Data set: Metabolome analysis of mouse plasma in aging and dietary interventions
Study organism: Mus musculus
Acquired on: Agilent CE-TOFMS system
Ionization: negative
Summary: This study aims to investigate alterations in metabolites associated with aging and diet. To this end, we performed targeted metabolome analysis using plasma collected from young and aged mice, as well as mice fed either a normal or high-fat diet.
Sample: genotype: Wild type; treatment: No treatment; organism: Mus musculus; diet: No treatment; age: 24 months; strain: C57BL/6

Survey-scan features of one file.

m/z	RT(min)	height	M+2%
59.983	9.94	1.6e4	-
59.455	9.95	2.7e4	-
119.236	9.97	3.8e4	-
119.313	9.98	3.0e4	-
191.020	10.03	1.0e4	-
105.017	10.04	4.5e4	-
59.302	10.05	4.3e4	-
173.009	10.05	1.6e4	-
60.994	10.06	1.4e4	-
59.280	10.13	5.1e4	-
59.478	10.17	2.2e4	-
209.012	10.18	1.4e5	-
419.029	10.18	4.6e4	5
191.019	10.25	1.7e5	-
59.276	10.27	5.1e4	-
119.516	10.29	1.7e4	-
119.452	10.31	2.0e4	-
119.198	10.32	5.2e4	-
59.455	10.32	2.5e4	-
119.440	10.32	2.1e4	-
60.998	10.32	1.6e4	-
59.819	10.32	1.0e4	-
59.302	10.33	4.3e4	-
59.643	10.36	1.5e4	-
105.021	10.39	3.9e4	-
60.994	10.41	1.7e4	-
119.440	10.44	2.1e4	-
119.479	10.44	1.8e4	-
59.392	10.45	3.1e4	-
119.301	10.45	2.9e4	-
59.508	10.48	2.2e4	-
119.326	10.49	2.6e4	-
92.147	10.51	1.1e4	-
59.980	10.52	1.6e4	-
59.983	10.57	1.6e4	-
133.011	10.58	1.7e4	-
117.018	10.63	1.6e4	-
59.276	10.68	5.0e4	-
59.302	10.68	4.2e4	-
59.293	10.71	5.2e4	-
